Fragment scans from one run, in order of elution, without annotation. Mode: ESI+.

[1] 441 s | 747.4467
611.3224 | 999; 480.2261 | 422;
679.3851 | 347; 612.3229 | 281;
613.3178 | 237; 282.1250 | 230;
383.1777 | 195; 593.3133 | 193;
498.2407 | 182; 470.2426 | 149;
481.2322 | 148; 680.3871 | 148;
199.1055 | 130; 393.1604 | 121;
594.3135 | 105; 584.3273 | 102;
454.2110 | 101; 462.2144 | 97;
401.1779 | 81; 566.3149 | 79;
583.3333 | 79; 126.0945 | 78

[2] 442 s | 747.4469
611.3218 | 999; 612.3260 | 321;
679.3840 | 301; 480.2294 | 280;
383.1740 | 166; 681.3877 | 148;
613.3224 | 135; 282.1297 | 128;
680.3873 | 125; 481.2293 | 121;
395.2145 | 117; 272.1436 | 107;
283.1314 | 107; 593.3090 | 107;
583.3170 | 94; 498.2341 | 90;
454.2101 | 87; 594.3086 | 83;
470.2410 | 79; 171.1135 | 76;
747.4396 | 69; 539.2957 | 68

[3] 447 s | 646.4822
643.4762 | 999; 644.4791 | 507;
646.4791 | 23

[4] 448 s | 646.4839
643.4751 | 999; 644.4775 | 646;
644.3443 | 23

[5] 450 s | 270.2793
229.2157 | 999; 247.2254 | 384;
211.2057 | 241; 230.2179 | 210;
270.2785 | 139; 248.2299 | 92;
212.2093 | 74; 209.1913 | 64;
268.1167 | 51; 95.0857 | 45;
151.1497 | 43; 111.1174 | 43;
231.2190 | 40; 137.1338 | 39;
103.0747 | 36; 172.0951 | 35;
139.1121 | 34; 200.2000 | 32;
159.1333 | 26; 109.1025 | 25;
97.0656 | 22

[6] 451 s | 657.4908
657.4888 | 999; 655.4724 | 155;
654.4571 | 65; 655.3055 | 58;
251.1479 | 43; 262.1516 | 41;
374.3172 | 35; 655.3502 | 32

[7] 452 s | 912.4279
912.4266 | 999; 363.1577 | 92;
895.4152 | 86; 345.1456 | 78;
661.2839 | 74; 826.3480 | 73;
395.1844 | 73; 675.3046 | 72;
539.2194 | 67; 894.4155 | 66;
756.2753 | 66; 862.3867 | 65;
494.1936 | 63; 421.1218 | 62;
693.3193 | 57; 338.0416 | 55;
374.3036 | 55; 299.1377 | 54;
172.0253 | 53; 347.1969 | 52;
167.1465 | 49; 795.3152 | 49

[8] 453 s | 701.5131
701.5168 | 999; 699.4969 | 31;
337.0998 | 28; 374.3015 | 22;
359.2397 | 19

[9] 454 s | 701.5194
701.5196 | 999

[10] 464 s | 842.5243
842.5256 | 999; 165.1149 | 63;
701.5170 | 54; 194.1189 | 50;
824.5040 | 45; 723.4653 | 43;
702.5170 | 42; 780.5257 | 39;
718.3942 | 39; 724.4687 | 37;
297.2110 | 35; 466.2444 | 33;
719.4031 | 32; 163.0972 | 31;
798.4996 | 31; 167.1118 | 24;
304.1870 | 24; 741.4796 | 22

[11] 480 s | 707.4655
705.4666 | 999; 703.5232 | 602;
707.4650 | 456; 704.5310 | 454;
669.4975 | 188; 704.4537 | 176;
670.5004 | 97; 705.3318 | 82;
368.2340 | 82; 202.0839 | 79

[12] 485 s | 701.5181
701.5180 | 999; 669.4993 | 9;
699.5085 | 8; 456.3515 | 6;
115.1121 | 5

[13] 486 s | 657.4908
657.4900 | 999; 655.4724 | 375;
655.4095 | 31; 623.4399 | 27;
413.3246 | 25; 379.2475 | 24;
655.3640 | 23; 376.3109 | 23;
380.2833 | 17

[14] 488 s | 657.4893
655.4721 | 999; 657.4893 | 628;
376.3217 | 87; 623.4523 | 59;
337.1655 | 58; 327.2196 | 54;
655.5796 | 53; 339.1770 | 41;
655.3055 | 40; 325.2113 | 39;
379.2820 | 38; 374.2274 | 38;
373.2284 | 37; 640.4711 | 34

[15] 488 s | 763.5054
763.5049 | 999; 761.4929 | 346;
727.5323 | 63; 339.1945 | 62;
728.5358 | 61; 434.2820 | 48;
484.3492 | 32; 179.0985 | 32;
109.1026 | 31; 302.2330 | 29;
759.4562 | 27; 376.3122 | 23;
171.1153 | 22; 483.3480 | 21;
377.3115 | 19

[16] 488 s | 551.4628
551.4635 | 999; 549.2891 | 90;
533.5123 | 43; 105.0719 | 42

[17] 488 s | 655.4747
655.4731 | 999; 373.2319 | 138;
327.2262 | 129; 374.2240 | 56;
373.2782 | 48; 337.1651 | 44;
634.4677 | 42

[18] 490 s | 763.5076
763.5069 | 999; 761.4922 | 304;
727.5344 | 58; 728.5309 | 21;
551.3598 | 9; 179.1025 | 9;
552.3599 | 8; 760.4942 | 8;
727.6369 | 8; 708.9709 | 8;
178.1031 | 7; 759.5635 | 6;
729.5340 | 6; 759.4454 | 6

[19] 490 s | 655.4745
655.4747 | 999; 373.2288 | 64;
653.4675 | 48

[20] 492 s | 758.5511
177.1038 | 999; 137.0947 | 898;
313.1873 | 535; 305.2089 | 492;
287.1803 | 472; 221.1548 | 457;
195.1389 | 418; 393.2998 | 410;
109.1007 | 406; 179.0947 | 379;
549.3665 | 379; 103.0751 | 375;
551.3649 | 351; 163.1212 | 320;
709.4975 | 320; 107.0878 | 293;
391.2798 | 289; 519.3391 | 289;
175.0893 | 285; 143.0607 | 273

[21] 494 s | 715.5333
715.5340 | 999; 713.5185 | 32;
400.2806 | 12; 163.1141 | 9;
337.1044 | 8; 713.4208 | 7;
338.1575 | 6; 129.1375 | 6

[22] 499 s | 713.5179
713.5184 | 999; 501.3958 | 16;
681.4884 | 15; 469.3707 | 15;
129.1279 | 15; 213.1838 | 10;
682.4934 | 10; 97.1002 | 9;
239.1978 | 9; 437.3436 | 8;
649.4784 | 8; 137.0958 | 7;
111.0811 | 7; 214.1885 | 7;
163.1120 | 7; 397.2501 | 6;
265.2185 | 6; 169.1250 | 6;
533.4153 | 6; 661.5289 | 6;
149.1305 | 6; 347.2550 | 6

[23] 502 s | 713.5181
713.5179 | 999; 681.4873 | 21;
682.4960 | 9; 129.1266 | 6;
339.2155 | 5; 137.0952 | 5

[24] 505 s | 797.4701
797.4722 | 999; 761.4930 | 321;
762.4919 | 159; 763.4937 | 117;
213.0631 | 78; 137.0949 | 57;
764.5054 | 50; 779.4922 | 48;
143.0620 | 42; 107.0843 | 34;
795.5448 | 34; 617.3592 | 32

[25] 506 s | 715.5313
715.5336 | 999; 713.5166 | 985;
399.2098 | 86; 328.2752 | 26;
243.0740 | 22; 681.4966 | 21;
710.8461 | 20

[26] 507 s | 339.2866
339.2865 | 999; 337.1060 | 217

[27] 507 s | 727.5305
727.5314 | 999; 697.5197 | 63;
186.0930 | 62; 146.1005 | 57;
125.0917 | 50

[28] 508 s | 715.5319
715.5320 | 999; 713.5170 | 801;
399.2096 | 34; 681.4902 | 23;
713.3162 | 21; 214.1883 | 19

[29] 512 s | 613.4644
613.4639 | 999; 611.3418 | 17;
611.2864 | 11

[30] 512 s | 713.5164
713.5161 | 999; 681.5006 | 42;
239.2082 | 40; 163.1104 | 29;
157.0992 | 28; 513.3788 | 27;
195.1397 | 26; 682.4910 | 24;
501.3832 | 23; 711.4297 | 20;
129.1237 | 18; 469.3681 | 18;
124.0847 | 17; 137.0916 | 16;
711.8603 | 16

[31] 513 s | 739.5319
739.5338 | 999; 111.1179 | 20

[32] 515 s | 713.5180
713.5193 | 999; 681.4944 | 28;
682.4955 | 28; 201.1574 | 26

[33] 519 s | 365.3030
365.3015 | 999; 363.3059 | 84;
277.2007 | 45

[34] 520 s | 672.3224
669.3116 | 999; 670.3219 | 547;
315.1936 | 222; 491.2490 | 216;
672.3257 | 210; 105.0700 | 188;
493.2500 | 169; 301.2130 | 168;
670.4943 | 144; 669.4324 | 143;
246.1108 | 114

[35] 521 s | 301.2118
301.2112 | 999; 258.2502 | 745;
257.2474 | 245; 259.2543 | 191;
240.2394 | 149; 276.2625 | 129;
275.2643 | 78; 239.2324 | 64;
96.0890 | 56; 113.0977 | 49;
110.1069 | 44; 221.2227 | 32;
104.0804 | 29

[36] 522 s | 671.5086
671.5090 | 999

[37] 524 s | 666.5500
425.3404 | 999; 457.3677 | 989;
143.1423 | 979; 195.1355 | 673;
137.0960 | 582; 111.1168 | 476;
489.3929 | 459; 247.1691 | 440;
315.2655 | 432; 227.1994 | 386;
131.0845 | 366; 617.4999 | 352;
279.2304 | 337; 253.2173 | 328;
163.1109 | 261; 189.1289 | 252;
169.1214 | 241; 221.1539 | 238;
138.0981 | 234; 458.3722 | 204;
227.1624 | 201; 144.1471 | 198

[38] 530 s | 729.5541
729.5540 | 999

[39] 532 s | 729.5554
729.5533 | 999; 143.1430 | 12;
144.1463 | 8; 697.5192 | 8;
137.0962 | 7; 516.4126 | 7;
484.3852 | 7

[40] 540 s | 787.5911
787.5917 | 999; 143.1400 | 13;
730.5479 | 10; 729.5420 | 7;
111.1265 | 7

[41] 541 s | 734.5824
730.5524 | 999; 731.5566 | 838;
732.5569 | 304; 729.5394 | 83;
476.2590 | 50; 509.4070 | 49;
137.0932 | 48; 337.0998 | 46;
731.4295 | 46; 591.2557 | 45;
731.4764 | 40; 559.2271 | 34

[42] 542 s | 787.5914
787.5917 | 999; 143.1432 | 7

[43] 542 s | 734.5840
730.5520 | 999; 731.5541 | 754;
732.5574 | 309; 729.5495 | 75;
591.2626 | 53; 592.2607 | 53;
531.2382 | 42; 337.1128 | 42;
279.2259 | 41; 221.1888 | 35;
732.6380 | 30

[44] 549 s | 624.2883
624.2884 | 999; 545.2525 | 812;
622.0270 | 780; 535.2673 | 275;
573.2528 | 245; 605.2799 | 227;
564.2689 | 213; 485.2287 | 170;
546.2671 | 162; 503.2383 | 151;
476.2290 | 143; 499.2175 | 134;
504.2504 | 126; 591.2628 | 121;
393.9735 | 115; 574.2548 | 115;
547.2608 | 102; 334.9539 | 100;
606.2844 | 100; 472.2278 | 99;
508.2701 | 99; 463.1984 | 98

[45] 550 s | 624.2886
624.2899 | 999; 622.0325 | 739;
545.2552 | 512; 573.2510 | 423;
574.2493 | 421; 546.2526 | 364;
535.2708 | 313; 565.2761 | 275;
422.2369 | 243; 563.2612 | 205;
503.2459 | 204; 500.2419 | 183;
421.2414 | 167; 540.0085 | 165;
477.9872 | 163; 393.9680 | 158;
499.2156 | 158; 459.2167 | 156;
505.2152 | 151; 566.2712 | 151;
485.2298 | 145; 606.2782 | 139

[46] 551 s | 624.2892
622.0273 | 999; 624.2900 | 749;
545.2518 | 463; 535.2665 | 422;
573.2434 | 375; 605.2789 | 349;
546.2629 | 307; 505.2088 | 201;
477.9914 | 177; 564.2681 | 161;
471.2342 | 154; 517.2197 | 153;
476.2188 | 148; 486.2030 | 146;
621.4286 | 138; 515.2386 | 132;
536.2856 | 132; 503.2458 | 122;
540.0055 | 120; 622.4823 | 109;
484.1753 | 106

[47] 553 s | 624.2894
545.2538 | 999; 624.2894 | 793;
546.2567 | 754; 622.0297 | 643;
573.2481 | 524; 605.2728 | 330;
606.2759 | 277; 564.2709 | 228;
477.2282 | 217; 459.2138 | 209;
574.2512 | 205; 535.2725 | 200;
422.2400 | 173; 503.2408 | 161;
547.2617 | 161; 487.2032 | 120;
540.0042 | 120; 509.3004 | 118;
522.2559 | 117; 499.2117 | 116;
548.2719 | 109; 504.2455 | 108

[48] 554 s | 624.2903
545.2543 | 999; 624.2903 | 869;
573.2498 | 424; 546.2576 | 408;
605.2755 | 347; 606.2817 | 148;
535.2717 | 129; 574.2518 | 123;
421.2377 | 105; 485.2305 | 102;
459.2213 | 98; 622.0331 | 83;
503.2458 | 83; 547.2626 | 82;
504.2486 | 74; 486.2104 | 72;
564.2736 | 70; 591.2590 | 63;
499.2121 | 62; 477.2252 | 58;
460.2263 | 49; 476.2237 | 49

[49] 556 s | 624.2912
545.2548 | 999; 624.2898 | 563;
546.2571 | 339; 573.2486 | 289;
605.2755 | 243; 622.0302 | 157;
574.2542 | 125; 477.2276 | 96;
535.2725 | 95; 486.2057 | 91;
459.2176 | 83; 606.2784 | 81;
476.2221 | 76; 517.2603 | 72;
547.2635 | 69; 503.2433 | 67;
422.2460 | 64; 485.2321 | 60;
564.2737 | 59; 504.2414 | 55;
563.2666 | 49; 421.2386 | 49

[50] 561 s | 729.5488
729.5490 | 999; 413.3276 | 37

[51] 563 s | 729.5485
729.5486 | 999; 198.0692 | 66;
254.0951 | 59; 727.4056 | 45;
601.3831 | 44; 121.0690 | 40;
233.1651 | 37

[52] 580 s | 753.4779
753.4734 | 999; 537.3416 | 711;
563.3524 | 439; 564.3578 | 227;
538.3484 | 199; 750.5080 | 128;
539.3583 | 123; 217.1448 | 97;
218.1388 | 93; 692.4848 | 93;
219.1417 | 86; 749.5103 | 80;
693.4828 | 79; 216.1419 | 77;
147.0777 | 73; 329.2326 | 71;
751.4607 | 65

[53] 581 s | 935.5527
503.2448 | 999; 935.5530 | 798;
693.2913 | 445; 504.2492 | 438;
694.2950 | 227; 607.2555 | 221;
933.5767 | 206; 520.2440 | 197;
606.2793 | 179; 608.2581 | 171;
503.3060 | 120; 649.3038 | 94;
859.5339 | 92; 477.2604 | 90;
505.2535 | 85; 547.2443 | 80;
476.2595 | 79; 579.2606 | 76;
831.5481 | 71; 567.2507 | 69;
695.3047 | 69; 609.2599 | 69

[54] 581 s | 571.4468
571.4465 | 999; 267.2686 | 346;
285.2801 | 188; 268.2702 | 94;
569.4268 | 70; 535.4659 | 64;
568.3855 | 61; 109.1024 | 60;
286.2811 | 55; 303.2964 | 48;
95.0863 | 44

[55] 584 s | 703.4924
216.1415 | 999; 217.1419 | 147;
703.4881 | 128; 218.1371 | 72;
104.0177 | 58; 700.5073 | 55;
172.1174 | 52; 160.0815 | 43;
701.3804 | 42; 493.3100 | 37

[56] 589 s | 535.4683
535.4679 | 999; 533.4525 | 273;
520.5054 | 72; 489.8101 | 57;
532.4692 | 51

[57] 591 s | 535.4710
535.4700 | 999; 533.4601 | 144;
264.2711 | 99; 208.2046 | 72;
520.5092 | 59; 532.4603 | 55

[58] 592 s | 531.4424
531.4437 | 999; 441.4476 | 690;
442.4497 | 571; 459.4591 | 571;
125.1507 | 484; 478.4654 | 380;
477.4678 | 349; 529.4291 | 293;
95.0917 | 285; 460.4675 | 262;
359.2088 | 258

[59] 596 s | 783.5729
393.2978 | 999; 413.2659 | 481;
394.3011 | 216; 414.2674 | 144;
301.1424 | 52; 302.1446 | 45;
281.1715 | 37; 395.3035 | 29;
393.2158 | 27; 415.2648 | 21

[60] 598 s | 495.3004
495.3002 | 999; 413.2650 | 108;
414.2701 | 98; 489.8071 | 82;
270.3182 | 47; 493.3249 | 40;
493.4636 | 40

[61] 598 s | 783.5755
393.2983 | 999; 413.2649 | 482;
394.3009 | 278; 414.2694 | 138;
301.1411 | 84; 395.3130 | 44;
282.1814 | 25; 189.0158 | 22

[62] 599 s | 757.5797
757.5795 | 999; 365.1372 | 275;
366.1415 | 77; 413.2668 | 75;
576.4678 | 36; 512.4178 | 35;
367.1416 | 34

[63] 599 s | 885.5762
495.3006 | 999; 496.3016 | 466;
494.5666 | 277; 413.2680 | 254;
497.3007 | 126; 495.3669 | 95;
885.5689 | 93; 495.5663 | 91;
414.2707 | 73; 301.1372 | 71;
513.3102 | 63; 319.1486 | 62;
415.2679 | 44; 496.5689 | 42

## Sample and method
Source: Cyanobacteria
Acquired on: maXis
Study: Cyanobacteria Plate 32 33 34
